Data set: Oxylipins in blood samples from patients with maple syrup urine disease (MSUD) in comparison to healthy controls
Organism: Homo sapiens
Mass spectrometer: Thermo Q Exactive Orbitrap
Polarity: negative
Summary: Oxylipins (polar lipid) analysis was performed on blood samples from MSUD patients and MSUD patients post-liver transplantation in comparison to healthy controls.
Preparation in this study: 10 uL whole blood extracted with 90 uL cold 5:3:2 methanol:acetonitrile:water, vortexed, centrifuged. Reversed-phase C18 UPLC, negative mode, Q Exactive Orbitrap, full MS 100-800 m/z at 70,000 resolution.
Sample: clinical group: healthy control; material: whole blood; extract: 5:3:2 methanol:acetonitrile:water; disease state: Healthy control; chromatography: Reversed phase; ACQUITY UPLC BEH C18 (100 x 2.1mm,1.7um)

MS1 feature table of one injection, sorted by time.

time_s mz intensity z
2 248.960 5.7e4 -
3 125.872 4.8e4 -
5 259.120 6.0e4 -
5 123.066 6.0e4 -
5 207.125 5.2e4 -
5 158.071 5.8e4 -
5 307.907 5.1e4 -
6 186.149 4.8e4 -
6 135.049 6.1e4 -
6 129.018 4.5e4 -
6 320.872 5.4e4 -
6 147.957 4.8e4 -
6 269.212 4.7e4 -
7 264.966 5.0e4 -
7 254.917 8.3e4 -
7 328.904 5.6e4 -
7 411.926 5.2e4 -
7 246.886 5.1e4 -
7 329.901 4.9e4 -
7 348.001 5.5e4 -
7 213.149 5.3e4 -
7 200.165 5.1e4 -
8 387.115 5.3e4 -
8 114.055 5.7e4 -
8 282.146 5.5e4 -
9 131.035 2.5e5 -
9 107.060 5.2e4 -
9 104.024 4.5e4 -
9 317.863 5.9e4 -
9 214.108 5.6e4 -
9 239.140 5.4e4 -
10 190.928 5.0e4 -
11 160.961 5.9e4 -
11 114.074 5.5e4 -
11 126.074 5.2e4 -
11 227.140 5.7e4 -
11 264.136 5.4e4 -
11 267.871 5.1e4 -
11 262.131 5.0e4 -
12 205.098 5.7e4 -
12 207.125 5.5e4 -
12 387.115 5.3e4 -
12 246.100 5.1e4 -
12 154.990 5.4e4 -
12 155.943 5.2e4 -
13 116.933 4.4e4 -
14 171.113 5.5e4 -
14 142.995 5.5e4 -
14 264.966 5.1e4 -
14 181.109 4.7e4 -
14 270.146 6.1e4 -
15 158.035 5.8e4 -
15 147.030 5.6e4 -
16 208.953 6.4e4 -
16 177.102 5.1e4 -
16 238.891 4.8e4 -
16 259.130 6.4e4 -
16 179.935 5.8e4 -
16 264.136 5.7e4 -
16 559.903 5.1e4 -
16 172.051 5.0e4 -
16 239.060 4.8e4 -
16 268.130 5.8e4 -
16 167.101 5.8e4 -
16 264.966 5.3e4 -
16 190.928 4.6e4 -
16 117.029 4.4e4 -
17 188.092 5.7e4 -
17 199.097 4.9e4 -
17 411.926 4.8e4 -
18 113.988 5.1e4 -
18 114.055 5.4e4 -
18 160.961 5.5e4 -
19 246.886 5.6e4 -
19 152.917 5.2e4 -
19 376.043 5.2e4 -
20 257.115 6.7e4 -
20 211.072 6.7e4 -
20 248.104 5.3e4 -
20 329.902 5.3e4 -
20 263.115 1.0e5 -
20 109.003 9.1e4 -
20 265.131 7.0e4 -
20 290.126 6.8e4 -
20 277.131 6.7e4 -
20 239.115 6.5e4 -
20 262.131 5.9e4 -
21 133.059 9.8e4 -
21 176.046 2.2e5 -
21 170.056 1.7e5 -
21 249.099 1.1e5 -
21 178.073 8.5e4 -
21 197.067 8.4e4 -
21 123.030 8.0e4 -
21 200.067 8.0e4 -
21 248.115 7.8e4 -
21 211.083 7.5e4 -
21 143.035 7.2e4 -
21 106.043 7.1e4 -
21 131.043 6.9e4 -
21 234.088 6.3e4 -
21 206.057 6.2e4 -
21 286.131 6.0e4 -
21 144.922 5.8e4 -
21 131.035 4.8e5 -
21 184.072 1.6e5 -
21 156.056 1.1e5 -
21 234.099 8.7e4 -
21 184.062 8.6e4 -
21 159.040 8.2e4 -
21 212.094 7.7e4 -
21 169.051 6.6e4 -
22 144.029 5.8e4 -
22 332.927 5.7e4 -
22 131.045 6.4e4 -
22 264.937 5.0e4 -
23 135.019 1.6e5 -
23 200.057 8.0e4 -
23 187.062 3.6e5 -
23 138.030 3.4e5 -
23 202.073 2.8e5 -
23 205.073 2.7e5 -
23 151.061 2.2e5 -
23 207.088 2.2e5 -
23 120.019 2.0e5 -
23 182.056 2.0e5 -
23 194.056 2.0e5 -
23 214.073 1.6e5 -
23 190.061 1.5e5 -
23 217.073 1.4e5 -
23 228.089 1.4e5 -
23 203.057 1.4e5 -
23 188.057 1.3e5 -
23 246.100 1.2e5 -
23 230.104 1.2e5 -
23 139.061 1.2e5 -
23 218.068 1.1e5 -
23 221.068 1.0e5 -
23 185.056 9.6e4 -
23 199.062 9.5e4 -
23 132.019 9.2e4 -
23 244.084 8.9e4 -
23 272.116 7.8e4 -
23 217.083 7.5e4 -
23 230.068 7.3e4 -
23 195.052 7.2e4 -
23 255.100 7.0e4 -
23 212.067 6.7e4 -
23 124.058 6.7e4 -
23 210.078 6.5e4 -
23 192.088 6.3e4 -
23 238.083 6.2e4 -
23 208.083 5.9e4 -
23 259.095 5.3e4 -
24 189.077 4.8e5 -
24 133.051 4.7e5 -
24 119.024 4.5e5 -
24 177.077 4.1e5 -
24 171.067 4.0e5 -
24 160.051 4.0e5 -
24 178.061 3.7e5 -
24 193.072 3.1e5 -
24 146.035 3.0e5 -
24 201.078 2.3e5 -
24 137.046 2.3e5 -
24 173.046 2.2e5 -
24 149.035 2.1e5 -
24 216.089 2.1e5 -
24 219.088 2.0e5 -
24 186.078 2.0e5 -
24 190.073 1.9e5 -
24 168.040 1.7e5 -
24 153.030 1.7e5 -
24 209.067 1.4e5 -
24 208.072 1.4e5 -
24 167.045 1.3e5 -
24 180.041 1.3e5 -
24 162.030 1.2e5 -
24 223.083 1.0e5 -
24 172.051 1.0e5 -
24 235.083 9.4e4 -
24 206.068 9.0e4 -
24 176.057 8.5e4 -
24 225.089 6.8e4 -
24 101.034 6.3e4 -
24 248.079 5.9e4 -
24 220.072 5.6e4 -
24 150.030 3.5e5 -
24 141.029 3.4e5 -
24 142.040 1.3e5 -
24 177.041 1.2e5 -
24 220.084 1.1e5 -
24 276.110 6.4e4 -
24 108.027 5.9e4 -
24 250.095 5.8e4 -
24 116.938 5.5e4 -
24 198.051 5.4e4 -
24 195.088 1.2e5 -
24 104.024 8.6e4 -
24 128.045 6.2e4 -
